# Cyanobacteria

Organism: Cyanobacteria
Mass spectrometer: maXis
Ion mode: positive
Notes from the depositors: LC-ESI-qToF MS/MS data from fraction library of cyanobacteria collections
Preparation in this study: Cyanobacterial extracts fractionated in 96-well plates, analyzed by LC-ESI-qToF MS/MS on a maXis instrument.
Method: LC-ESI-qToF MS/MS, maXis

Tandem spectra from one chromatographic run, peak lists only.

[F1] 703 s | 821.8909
m_z: 168.0920 y: 11
m_z: 294.1435 y: 11
m_z: 429.2988 y: 10
m_z: 662.4473 y: 10
m_z: 753.5453 y: 100
m_z: 754.5552 y: 44
m_z: 755.5516 y: 16
m_z: 797.6776 y: 11
m_z: 817.6672 y: 13
m_z: 818.5583 y: 16
m_z: 818.6007 y: 10
m_z: 818.6642 y: 11
m_z: 819.4835 y: 13
m_z: 819.5762 y: 23

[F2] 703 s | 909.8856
m_z: 455.3106 y: 9
m_z: 466.5290 y: 13
m_z: 497.3108 y: 20
m_z: 518.2872 y: 11
m_z: 639.3091 y: 11
m_z: 695.3023 y: 10
m_z: 773.5176 y: 100
m_z: 774.5201 y: 62
m_z: 775.5176 y: 16
m_z: 863.4706 y: 12
m_z: 906.7424 y: 8
m_z: 907.1990 y: 10
m_z: 907.5259 y: 9
m_z: 907.6501 y: 9

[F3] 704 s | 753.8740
m_z: 137.0992 y: 48
m_z: 146.1217 y: 33
m_z: 226.9558 y: 37
m_z: 313.2743 y: 36
m_z: 589.4857 y: 76
m_z: 590.4889 y: 49
m_z: 592.8523 y: 34
m_z: 614.5002 y: 33
m_z: 709.3936 y: 36
m_z: 712.3905 y: 44
m_z: 749.5182 y: 52
m_z: 750.5201 y: 91
m_z: 750.6583 y: 29
m_z: 751.5266 y: 100

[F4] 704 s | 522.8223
m_z: 184.1089 y: 33
m_z: 193.1515 y: 26
m_z: 269.2327 y: 27
m_z: 272.2679 y: 26
m_z: 329.3228 y: 27
m_z: 338.2256 y: 30
m_z: 457.3164 y: 29
m_z: 480.3744 y: 28
m_z: 483.3424 y: 100
m_z: 484.3438 y: 96
m_z: 503.3832 y: 24
m_z: 519.4100 y: 30
m_z: 520.3959 y: 24
m_z: 520.5777 y: 41

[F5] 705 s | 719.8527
m_z: 277.1424 y: 18
m_z: 291.1893 y: 29
m_z: 333.2052 y: 21
m_z: 356.2298 y: 17
m_z: 447.9058 y: 16
m_z: 466.5326 y: 20
m_z: 469.2771 y: 20
m_z: 541.8010 y: 16
m_z: 586.4769 y: 32
m_z: 587.4475 y: 17
m_z: 715.6048 y: 27
m_z: 716.5871 y: 27
m_z: 717.4841 y: 28
m_z: 717.5982 y: 100

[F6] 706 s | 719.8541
m_z: 307.2649 y: 15
m_z: 311.3145 y: 19
m_z: 330.2563 y: 14
m_z: 410.2669 y: 15
m_z: 469.3631 y: 100
m_z: 470.3749 y: 21
m_z: 495.3869 y: 55
m_z: 586.5927 y: 21
m_z: 655.6414 y: 15
m_z: 716.6790 y: 14
m_z: 716.7163 y: 15
m_z: 716.9337 y: 15
m_z: 717.6005 y: 19
m_z: 717.7422 y: 34

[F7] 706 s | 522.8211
m_z: 111.0662 y: 17
m_z: 282.3342 y: 23
m_z: 313.3787 y: 17
m_z: 330.8967 y: 30
m_z: 441.3645 y: 17
m_z: 475.2713 y: 24
m_z: 483.4340 y: 100
m_z: 484.4365 y: 58
m_z: 502.5994 y: 21
m_z: 519.9227 y: 22
m_z: 520.4969 y: 26
m_z: 520.5273 y: 18
m_z: 520.6035 y: 18
m_z: 520.6794 y: 35

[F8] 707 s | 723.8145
m_z: 145.0800 y: 7
m_z: 211.2446 y: 12
m_z: 243.1341 y: 9
m_z: 285.2951 y: 26
m_z: 311.3114 y: 10
m_z: 469.3651 y: 100
m_z: 470.3686 y: 33
m_z: 495.3862 y: 87
m_z: 496.3898 y: 23
m_z: 497.3912 y: 12
m_z: 685.5609 y: 24
m_z: 720.6802 y: 17
m_z: 721.6461 y: 22
m_z: 721.6958 y: 22

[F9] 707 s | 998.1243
m_z: 227.0019 y: 18
m_z: 238.1941 y: 21
m_z: 349.2643 y: 29
m_z: 437.3637 y: 18
m_z: 469.3681 y: 24
m_z: 483.4250 y: 24
m_z: 627.5652 y: 18
m_z: 671.6139 y: 19
m_z: 685.5925 y: 34
m_z: 699.5797 y: 24
m_z: 723.6342 y: 100
m_z: 724.6376 y: 86
m_z: 745.6204 y: 38
m_z: 949.6192 y: 38

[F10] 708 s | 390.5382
m_z: 140.0723 y: 53
m_z: 145.0381 y: 60
m_z: 149.0536 y: 100
m_z: 253.9221 y: 62
m_z: 260.1819 y: 48
m_z: 298.6984 y: 71
m_z: 323.0625 y: 79
m_z: 331.3127 y: 56
m_z: 388.4315 y: 71

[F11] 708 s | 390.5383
m_z: 136.1080 y: 61
m_z: 146.1170 y: 69
m_z: 155.0135 y: 100
m_z: 203.0023 y: 70
m_z: 215.9404 y: 63
m_z: 221.1145 y: 59
m_z: 255.0509 y: 66
m_z: 262.0966 y: 56
m_z: 279.1957 y: 61
m_z: 349.2642 y: 42
m_z: 352.1466 y: 58

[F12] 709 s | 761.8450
m_z: 231.0809 y: 21
m_z: 239.2332 y: 15
m_z: 243.0782 y: 30
m_z: 313.2707 y: 22
m_z: 497.3042 y: 100
m_z: 498.3048 y: 18
m_z: 500.3991 y: 20
m_z: 505.2737 y: 99
m_z: 506.2732 y: 22
m_z: 672.5793 y: 15
m_z: 697.4843 y: 14
m_z: 758.5549 y: 26
m_z: 758.6711 y: 17
m_z: 759.5647 y: 25

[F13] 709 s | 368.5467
m_z: 102.0884 y: 37
m_z: 130.1552 y: 42
m_z: 143.0330 y: 30
m_z: 184.8895 y: 33
m_z: 186.1849 y: 31
m_z: 200.1940 y: 31
m_z: 272.1192 y: 40
m_z: 292.1840 y: 35
m_z: 292.9873 y: 36
m_z: 312.2343 y: 33
m_z: 312.3257 y: 100
m_z: 314.3334 y: 40
m_z: 325.2000 y: 31
m_z: 342.3871 y: 35

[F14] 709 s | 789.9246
m_z: 158.9627 y: 6
m_z: 226.9501 y: 10
m_z: 229.1245 y: 4
m_z: 447.2896 y: 6
m_z: 469.2755 y: 11
m_z: 495.2880 y: 5
m_z: 723.5004 y: 100
m_z: 724.5023 y: 32
m_z: 786.5388 y: 4
m_z: 786.5891 y: 5
m_z: 787.5078 y: 5
m_z: 787.5687 y: 10
m_z: 787.5849 y: 8
m_z: 787.6020 y: 6

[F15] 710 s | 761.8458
m_z: 239.2342 y: 9
m_z: 243.0808 y: 9
m_z: 248.2075 y: 7
m_z: 313.2733 y: 21
m_z: 475.3286 y: 7
m_z: 483.3073 y: 8
m_z: 497.3052 y: 100
m_z: 498.3073 y: 24
m_z: 499.3171 y: 12
m_z: 505.2761 y: 35
m_z: 506.2767 y: 20
m_z: 758.5936 y: 7
m_z: 759.5660 y: 8
m_z: 759.5966 y: 11

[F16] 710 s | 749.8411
m_z: 97.1003 y: 8
m_z: 203.0523 y: 10
m_z: 311.2556 y: 19
m_z: 467.3000 y: 12
m_z: 473.3100 y: 15
m_z: 495.2907 y: 100
m_z: 496.2967 y: 26
m_z: 587.4933 y: 8
m_z: 610.4773 y: 8
m_z: 709.3801 y: 13
m_z: 746.6143 y: 8
m_z: 747.5316 y: 16
m_z: 747.5427 y: 18
m_z: 747.8533 y: 8

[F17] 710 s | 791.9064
m_z: 226.9479 y: 16
m_z: 259.0736 y: 13
m_z: 299.0741 y: 18
m_z: 469.2762 y: 16
m_z: 470.2714 y: 14
m_z: 474.3550 y: 13
m_z: 495.2872 y: 33
m_z: 721.4702 y: 13
m_z: 723.5052 y: 91
m_z: 724.5096 y: 53
m_z: 725.5070 y: 26
m_z: 788.6656 y: 13
m_z: 789.5110 y: 22
m_z: 789.5795 y: 100

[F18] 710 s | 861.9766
m_z: 292.1904 y: 23
m_z: 447.0786 y: 22
m_z: 494.5591 y: 46
m_z: 723.5039 y: 100
m_z: 724.4927 y: 36
m_z: 725.5153 y: 34
m_z: 757.5887 y: 49
m_z: 758.5875 y: 38
m_z: 759.5927 y: 29
m_z: 791.5773 y: 26
m_z: 858.6685 y: 23
m_z: 859.5343 y: 26
m_z: 859.6225 y: 77
m_z: 859.6987 y: 68

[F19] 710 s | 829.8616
m_z: 306.1980 y: 7
m_z: 438.5020 y: 14
m_z: 487.2480 y: 10
m_z: 497.3032 y: 16
m_z: 505.2740 y: 7
m_z: 537.3104 y: 7
m_z: 761.5157 y: 100
m_z: 762.5187 y: 57
m_z: 763.5202 y: 16
m_z: 763.5822 y: 10
m_z: 764.5172 y: 8
m_z: 826.6429 y: 9
m_z: 827.5521 y: 10
m_z: 827.6535 y: 10

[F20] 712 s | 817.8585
m_z: 311.2587 y: 3
m_z: 473.3105 y: 5
m_z: 495.2931 y: 14
m_z: 496.2944 y: 5
m_z: 535.2930 y: 4
m_z: 749.2462 y: 3
m_z: 749.5181 y: 100
m_z: 750.5228 y: 56
m_z: 751.5214 y: 10
m_z: 752.5178 y: 4
m_z: 753.5491 y: 7
m_z: 771.5066 y: 7
m_z: 815.0663 y: 4
m_z: 815.5187 y: 12

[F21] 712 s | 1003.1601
m_z: 554.4776 y: 14
m_z: 606.5895 y: 14
m_z: 671.4868 y: 15
m_z: 671.5424 y: 21
m_z: 685.4679 y: 14
m_z: 686.4594 y: 21
m_z: 687.4916 y: 17
m_z: 689.5159 y: 18
m_z: 799.5350 y: 35
m_z: 968.2298 y: 15
m_z: 998.6979 y: 100
m_z: 999.6982 y: 80
m_z: 1000.6547 y: 15
m_z: 1000.7164 y: 47

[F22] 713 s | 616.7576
m_z: 108.0776 y: 64
m_z: 134.1060 y: 42
m_z: 213.1615 y: 42
m_z: 258.2216 y: 46
m_z: 268.2292 y: 40
m_z: 285.0367 y: 55
m_z: 285.2249 y: 40
m_z: 313.2715 y: 100
m_z: 313.3031 y: 41
m_z: 362.2656 y: 86
m_z: 363.2695 y: 41
m_z: 454.8282 y: 45
m_z: 484.3316 y: 49
m_z: 614.8893 y: 42

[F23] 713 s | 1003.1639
m_z: 226.9485 y: 41
m_z: 357.2059 y: 27
m_z: 430.9093 y: 24
m_z: 494.5738 y: 36
m_z: 607.5117 y: 18
m_z: 689.4993 y: 21
m_z: 799.5328 y: 68
m_z: 800.5399 y: 44
m_z: 801.5427 y: 31
m_z: 822.5372 y: 18
m_z: 940.5161 y: 18
m_z: 998.7054 y: 43
m_z: 999.7107 y: 100
m_z: 1000.7208 y: 30

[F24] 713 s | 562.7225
m_z: 146.1206 y: 22
m_z: 193.1717 y: 28
m_z: 226.9540 y: 24
m_z: 262.2532 y: 24
m_z: 311.2556 y: 21
m_z: 312.2600 y: 22
m_z: 362.9310 y: 25
m_z: 528.4833 y: 33
m_z: 546.4922 y: 100
m_z: 547.4982 y: 44
m_z: 559.3734 y: 23
m_z: 560.4417 y: 22
m_z: 560.5148 y: 23
m_z: 560.5687 y: 25

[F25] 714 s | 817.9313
m_z: 469.2804 y: 7
m_z: 495.2899 y: 9
m_z: 521.3052 y: 10
m_z: 749.5200 y: 100
m_z: 750.5229 y: 59
m_z: 751.5305 y: 10
m_z: 752.5244 y: 6
m_z: 753.5339 y: 15
m_z: 771.4938 y: 6
m_z: 814.5590 y: 9
m_z: 814.6029 y: 8
m_z: 815.5134 y: 18
m_z: 815.6008 y: 14
m_z: 815.7088 y: 8

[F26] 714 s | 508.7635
m_z: 83.0439 y: 48
m_z: 144.0805 y: 37
m_z: 256.2624 y: 85
m_z: 270.3167 y: 40
m_z: 284.2905 y: 100
m_z: 295.2583 y: 43
m_z: 298.3161 y: 35
m_z: 327.3620 y: 34
m_z: 339.2664 y: 37
m_z: 354.3722 y: 41
m_z: 371.1635 y: 38
m_z: 449.4241 y: 37
m_z: 505.3108 y: 54
m_z: 506.2903 y: 61

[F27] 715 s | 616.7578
m_z: 105.0700 y: 45
m_z: 175.1174 y: 46
m_z: 227.0972 y: 33
m_z: 285.2197 y: 52
m_z: 313.2741 y: 100
m_z: 362.2700 y: 67
m_z: 366.2145 y: 34
m_z: 385.2556 y: 46
m_z: 540.8854 y: 39
m_z: 541.4178 y: 34
m_z: 599.5342 y: 35
m_z: 613.3401 y: 73
m_z: 613.4512 y: 42
m_z: 613.5175 y: 46

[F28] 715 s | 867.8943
m_z: 226.9507 y: 28
m_z: 300.2956 y: 10
m_z: 497.3032 y: 21
m_z: 543.2823 y: 14
m_z: 544.3004 y: 10
m_z: 598.4869 y: 10
m_z: 799.5361 y: 100
m_z: 799.6567 y: 11
m_z: 800.5367 y: 55
m_z: 801.5363 y: 22
m_z: 802.5280 y: 20
m_z: 821.5314 y: 15
m_z: 864.5504 y: 12
m_z: 865.5958 y: 17

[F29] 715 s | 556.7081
m_z: 189.1600 y: 57
m_z: 229.1559 y: 62
m_z: 254.2775 y: 49
m_z: 265.2725 y: 62
m_z: 284.8211 y: 67
m_z: 426.3454 y: 53
m_z: 440.4921 y: 53
m_z: 484.2516 y: 63
m_z: 509.5607 y: 100
m_z: 540.5065 y: 51
m_z: 549.4622 y: 51
m_z: 553.3388 y: 85
m_z: 553.3829 y: 76
m_z: 554.8701 y: 85

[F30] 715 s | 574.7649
m_z: 212.1657 y: 41
m_z: 264.2656 y: 37
m_z: 274.2541 y: 36
m_z: 282.2746 y: 41
m_z: 283.2861 y: 32
m_z: 352.3279 y: 34
m_z: 530.5203 y: 48
m_z: 531.5303 y: 50
m_z: 554.5096 y: 100
m_z: 554.5699 y: 32
m_z: 555.5132 y: 41
m_z: 558.4881 y: 36
m_z: 559.4930 y: 37
m_z: 572.5245 y: 82

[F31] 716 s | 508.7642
m_z: 158.9632 y: 29
m_z: 256.2623 y: 56
m_z: 256.2919 y: 29
m_z: 256.3004 y: 51
m_z: 257.2747 y: 51
m_z: 267.2609 y: 28
m_z: 284.2958 y: 64
m_z: 314.3306 y: 32
m_z: 326.3539 y: 26
m_z: 404.9545 y: 28
m_z: 442.3138 y: 29
m_z: 469.3249 y: 100
m_z: 505.3420 y: 28
m_z: 506.4593 y: 28

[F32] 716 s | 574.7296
m_z: 158.9657 y: 51
m_z: 258.2331 y: 58
m_z: 261.2348 y: 44
m_z: 266.2502 y: 59
m_z: 288.1919 y: 45
m_z: 314.2709 y: 46
m_z: 407.2402 y: 47
m_z: 439.1576 y: 45
m_z: 531.5367 y: 100
m_z: 558.5751 y: 47
m_z: 558.9467 y: 50
m_z: 571.4688 y: 48
m_z: 572.4782 y: 96
m_z: 572.5227 y: 57

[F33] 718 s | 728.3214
m_z: 312.2570 y: 23
m_z: 313.2726 y: 29
m_z: 398.2123 y: 24
m_z: 447.2498 y: 27
m_z: 535.8941 y: 28
m_z: 594.5112 y: 28
m_z: 685.4430 y: 44
m_z: 686.4395 y: 100
m_z: 687.4393 y: 28
m_z: 724.5702 y: 29
m_z: 725.5195 y: 60
m_z: 726.4586 y: 30
m_z: 726.5052 y: 30
m_z: 726.6169 y: 67

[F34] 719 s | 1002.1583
m_z: 133.1055 y: 18
m_z: 267.2263 y: 19
m_z: 335.2214 y: 23
m_z: 353.2301 y: 21
m_z: 494.5563 y: 21
m_z: 671.4857 y: 18
m_z: 672.5129 y: 30
m_z: 689.4915 y: 33
m_z: 699.4482 y: 18
m_z: 703.4800 y: 21
m_z: 799.5414 y: 18
m_z: 997.6970 y: 82
m_z: 998.7009 y: 100
m_z: 999.7032 y: 50

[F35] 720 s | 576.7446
m_z: 142.1572 y: 10
m_z: 237.9596 y: 10
m_z: 239.2783 y: 10
m_z: 251.0390 y: 11
m_z: 270.9734 y: 10
m_z: 319.2229 y: 10
m_z: 331.2586 y: 10
m_z: 371.1642 y: 11
m_z: 536.5862 y: 13
m_z: 537.4577 y: 10
m_z: 559.4928 y: 16
m_z: 562.5440 y: 12
m_z: 574.4048 y: 14
m_z: 574.5163 y: 100

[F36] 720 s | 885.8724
m_z: 334.2169 y: 10
m_z: 455.2989 y: 11
m_z: 466.5366 y: 15
m_z: 494.5680 y: 18
m_z: 495.2957 y: 21
m_z: 497.3018 y: 22
m_z: 749.5187 y: 100
m_z: 750.5234 y: 69
m_z: 751.5243 y: 37
m_z: 753.5351 y: 10
m_z: 847.1501 y: 12
m_z: 881.6649 y: 14
m_z: 883.6352 y: 15
m_z: 883.6932 y: 13

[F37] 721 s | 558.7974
m_z: 147.8429 y: 61
m_z: 180.1592 y: 65
m_z: 253.2666 y: 62
m_z: 265.2747 y: 88
m_z: 275.1523 y: 69
m_z: 282.2749 y: 69
m_z: 283.2921 y: 70
m_z: 291.1393 y: 61
m_z: 424.1875 y: 68
m_z: 462.9522 y: 68
m_z: 509.4389 y: 70
m_z: 537.5011 y: 100
m_z: 538.5192 y: 74
m_z: 556.4754 y: 91

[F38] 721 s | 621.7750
m_z: 110.0808 y: 35
m_z: 165.0649 y: 42
m_z: 199.0538 y: 51
m_z: 205.1128 y: 54
m_z: 215.1618 y: 35
m_z: 293.2992 y: 37
m_z: 337.2173 y: 36
m_z: 340.3537 y: 99
m_z: 498.2901 y: 40
m_z: 530.7021 y: 39
m_z: 562.5956 y: 37
m_z: 576.6625 y: 37
m_z: 583.4658 y: 39
m_z: 619.5199 y: 100

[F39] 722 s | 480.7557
m_z: 197.9660 y: 47
m_z: 242.2825 y: 92
m_z: 244.9130 y: 55
m_z: 272.3310 y: 46
m_z: 346.7552 y: 49
m_z: 368.0907 y: 52
m_z: 385.2520 y: 48
m_z: 411.1298 y: 52
m_z: 441.2998 y: 100
m_z: 442.3068 y: 77
m_z: 462.4659 y: 75
m_z: 463.4698 y: 55
m_z: 478.0975 y: 45
m_z: 478.5153 y: 53

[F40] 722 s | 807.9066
m_z: 146.1132 y: 52
m_z: 313.2696 y: 42
m_z: 485.3648 y: 31
m_z: 497.3098 y: 100
m_z: 498.3098 y: 23
m_z: 552.3290 y: 23
m_z: 553.3174 y: 24
m_z: 669.5081 y: 34
m_z: 739.5299 y: 25
m_z: 773.2028 y: 27
m_z: 804.6222 y: 27
m_z: 805.5683 y: 26
m_z: 805.6308 y: 22
m_z: 805.6854 y: 25

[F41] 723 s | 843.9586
m_z: 671.3147 y: 23
m_z: 711.5073 y: 18
m_z: 773.5188 y: 76
m_z: 774.5170 y: 23
m_z: 775.5334 y: 100
m_z: 776.5387 y: 57
m_z: 777.5445 y: 26
m_z: 778.5384 y: 20
m_z: 779.5754 y: 14
m_z: 839.6326 y: 18
m_z: 841.5446 y: 17
m_z: 841.5889 y: 19
m_z: 841.6844 y: 44
m_z: 841.7527 y: 15

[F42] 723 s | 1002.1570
m_z: 187.1483 y: 57
m_z: 226.9518 y: 68
m_z: 272.1304 y: 57
m_z: 294.9505 y: 65
m_z: 353.2313 y: 100
m_z: 481.1298 y: 70
m_z: 494.5663 y: 59
m_z: 495.5731 y: 81
m_z: 689.4879 y: 73
m_z: 703.4754 y: 60
m_z: 704.4872 y: 69
m_z: 917.6227 y: 76
m_z: 998.7131 y: 65
m_z: 999.6993 y: 100

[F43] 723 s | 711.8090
m_z: 194.1126 y: 39
m_z: 199.1321 y: 39
m_z: 231.0635 y: 38
m_z: 285.2543 y: 41
m_z: 296.2813 y: 44
m_z: 429.2673 y: 37
m_z: 469.2781 y: 46
m_z: 483.2883 y: 100
m_z: 574.4802 y: 47
m_z: 575.4930 y: 57
m_z: 576.4893 y: 59
m_z: 647.4412 y: 39
m_z: 673.2966 y: 44
m_z: 709.2892 y: 72

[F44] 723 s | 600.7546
m_z: 91.0604 y: 53
m_z: 117.1104 y: 60
m_z: 189.0915 y: 49
m_z: 252.2665 y: 59
m_z: 265.2126 y: 54
m_z: 334.2780 y: 67
m_z: 343.2325 y: 70
m_z: 450.0989 y: 51
m_z: 585.5356 y: 54
m_z: 597.5145 y: 53
m_z: 598.3910 y: 90
m_z: 598.4818 y: 100
m_z: 598.5390 y: 66
m_z: 598.8762 y: 52

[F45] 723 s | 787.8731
m_z: 134.0365 y: 22
m_z: 135.1145 y: 27
m_z: 313.2718 y: 100
m_z: 314.2815 y: 27
m_z: 335.2548 y: 34
m_z: 437.7730 y: 28
m_z: 511.3305 y: 41
m_z: 517.2835 y: 42
m_z: 605.5248 y: 35
m_z: 720.6357 y: 22
m_z: 721.5605 y: 28
m_z: 725.5210 y: 34
m_z: 784.5139 y: 24
m_z: 785.4930 y: 34

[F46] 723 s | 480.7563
m_z: 127.1156 y: 58
m_z: 155.0688 y: 66
m_z: 173.0170 y: 61
m_z: 240.0079 y: 100
m_z: 246.1099 y: 64
m_z: 329.1535 y: 58
m_z: 359.2223 y: 55
m_z: 384.3342 y: 51
m_z: 397.1725 y: 55
m_z: 414.3146 y: 51
m_z: 441.3024 y: 53
m_z: 442.2926 y: 54
m_z: 463.4890 y: 87
m_z: 479.2331 y: 64

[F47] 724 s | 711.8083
m_z: 299.2611 y: 32
m_z: 469.2706 y: 100
m_z: 483.2929 y: 75
m_z: 484.2964 y: 42
m_z: 574.4771 y: 62
m_z: 576.4946 y: 29
m_z: 664.4482 y: 41
m_z: 671.3066 y: 33
m_z: 672.3008 y: 53
m_z: 708.4529 y: 50
m_z: 708.5002 y: 28
m_z: 709.5197 y: 54
m_z: 709.5551 y: 38
m_z: 709.5763 y: 60

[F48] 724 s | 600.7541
m_z: 189.1297 y: 63
m_z: 232.1141 y: 63
m_z: 239.1915 y: 79
m_z: 313.3336 y: 71
m_z: 366.2445 y: 78
m_z: 467.3112 y: 88
m_z: 469.3179 y: 76
m_z: 535.4646 y: 69
m_z: 585.4727 y: 66
m_z: 589.4033 y: 79
m_z: 597.4675 y: 90
m_z: 597.6379 y: 69
m_z: 598.3871 y: 90
m_z: 598.4715 y: 100

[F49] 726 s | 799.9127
m_z: 269.2493 y: 66
m_z: 293.1692 y: 28
m_z: 503.3212 y: 27
m_z: 521.3115 y: 100
m_z: 522.2988 y: 28
m_z: 591.4875 y: 32
m_z: 593.8079 y: 28
m_z: 737.5240 y: 55
m_z: 795.5594 y: 30
m_z: 796.5563 y: 27
m_z: 796.6096 y: 51
m_z: 797.5191 y: 51
m_z: 797.5783 y: 45
m_z: 797.6835 y: 34

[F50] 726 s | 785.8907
m_z: 214.1440 y: 30
m_z: 226.9495 y: 56
m_z: 291.1989 y: 30
m_z: 313.2713 y: 100
m_z: 369.2631 y: 31
m_z: 392.1797 y: 31
m_z: 511.3196 y: 46
m_z: 651.4756 y: 30
m_z: 651.5195 y: 44
m_z: 782.5888 y: 29
m_z: 782.7620 y: 40
m_z: 783.4913 y: 53
m_z: 783.5897 y: 29
m_z: 783.6705 y: 35

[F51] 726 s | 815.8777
m_z: 135.0821 y: 29
m_z: 329.1571 y: 31
m_z: 369.2860 y: 35
m_z: 497.3216 y: 40
m_z: 498.3293 y: 35
m_z: 539.3132 y: 62
m_z: 540.3261 y: 32
m_z: 681.4778 y: 31
m_z: 749.5228 y: 100
m_z: 750.5168 y: 58
m_z: 751.5302 y: 46
m_z: 752.5223 y: 44
m_z: 753.5413 y: 30
m_z: 813.6475 y: 67

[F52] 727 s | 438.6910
m_z: 191.0276 y: 48
m_z: 203.1246 y: 48
m_z: 283.2706 y: 46
m_z: 295.3358 y: 40
m_z: 349.9736 y: 45
m_z: 371.1648 y: 100
m_z: 373.1535 y: 32
m_z: 375.3012 y: 59
m_z: 381.1718 y: 49
m_z: 391.1900 y: 41
m_z: 435.7505 y: 57
m_z: 436.3818 y: 47

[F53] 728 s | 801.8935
m_z: 168.0921 y: 12
m_z: 263.2258 y: 13
m_z: 483.2871 y: 15
m_z: 521.3052 y: 31
m_z: 522.3086 y: 12
m_z: 571.3870 y: 12
m_z: 639.4854 y: 14
m_z: 737.5187 y: 100
m_z: 738.5163 y: 18
m_z: 739.5220 y: 21
m_z: 797.6384 y: 15
m_z: 799.4799 y: 15
m_z: 799.5591 y: 28
m_z: 799.6382 y: 21

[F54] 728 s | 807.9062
m_z: 131.0898 y: 9
m_z: 142.9362 y: 9
m_z: 146.1151 y: 16
m_z: 226.9503 y: 20
m_z: 349.3708 y: 9
m_z: 483.2868 y: 15
m_z: 495.3004 y: 26
m_z: 737.5143 y: 100
m_z: 738.5211 y: 53
m_z: 739.5156 y: 14
m_z: 739.6163 y: 9
m_z: 740.5367 y: 14
m_z: 759.4953 y: 14
m_z: 805.5844 y: 46

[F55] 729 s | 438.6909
m_z: 113.1348 y: 53
m_z: 140.1069 y: 55
m_z: 214.8894 y: 59
m_z: 215.2542 y: 50
m_z: 242.2845 y: 67
m_z: 254.8703 y: 49
m_z: 269.1245 y: 47
m_z: 287.1924 y: 41
m_z: 338.3312 y: 52
m_z: 348.1556 y: 59
m_z: 371.1636 y: 100
m_z: 381.1991 y: 42
m_z: 400.8918 y: 50
m_z: 435.2107 y: 42

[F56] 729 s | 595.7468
m_z: 265.7921 y: 52
m_z: 314.2783 y: 100
m_z: 362.9281 y: 50
m_z: 403.4697 y: 58
m_z: 492.5531 y: 87
m_z: 494.5592 y: 51
m_z: 496.3841 y: 49
m_z: 511.2254 y: 50
m_z: 527.3083 y: 50
m_z: 592.3668 y: 52
m_z: 593.3116 y: 76
m_z: 593.4771 y: 52
m_z: 593.5253 y: 97
m_z: 593.6195 y: 76

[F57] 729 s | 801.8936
m_z: 214.1637 y: 20
m_z: 226.9475 y: 33
m_z: 227.9532 y: 30
m_z: 430.9166 y: 17
m_z: 465.3935 y: 19
m_z: 483.2885 y: 35
m_z: 522.3038 y: 23
m_z: 535.2706 y: 18
m_z: 666.4535 y: 17
m_z: 709.9684 y: 20
m_z: 737.5207 y: 100
m_z: 738.5189 y: 32
m_z: 798.5837 y: 19
m_z: 799.5804 y: 57

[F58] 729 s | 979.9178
m_z: 158.9655 y: 22
m_z: 226.9506 y: 40
m_z: 379.1892 y: 13
m_z: 399.2520 y: 12
m_z: 559.2842 y: 12
m_z: 773.5190 y: 30
m_z: 775.5300 y: 100
m_z: 776.5359 y: 49
m_z: 777.5391 y: 18
m_z: 778.5374 y: 12
m_z: 933.4737 y: 42
m_z: 934.4911 y: 29
m_z: 975.6497 y: 19
m_z: 977.6799 y: 13

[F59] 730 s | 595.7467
m_z: 146.1176 y: 41
m_z: 158.9683 y: 49
m_z: 183.0638 y: 44
m_z: 249.1533 y: 37
m_z: 262.2297 y: 64
m_z: 337.2712 y: 38
m_z: 368.2692 y: 40
m_z: 435.4233 y: 45
m_z: 492.5576 y: 39
m_z: 494.5685 y: 38
m_z: 525.2881 y: 58
m_z: 553.4470 y: 37
m_z: 593.4907 y: 100
m_z: 593.5290 y: 50

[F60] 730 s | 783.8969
m_z: 108.0792 y: 31
m_z: 165.0901 y: 30
m_z: 187.1399 y: 30
m_z: 218.9282 y: 30
m_z: 277.1822 y: 30
m_z: 328.1900 y: 31
m_z: 491.2645 y: 33
m_z: 638.4932 y: 38
m_z: 695.5063 y: 48
m_z: 712.5278 y: 37
m_z: 780.5490 y: 54
m_z: 781.5629 y: 100
m_z: 781.6085 y: 53
m_z: 781.6805 y: 29
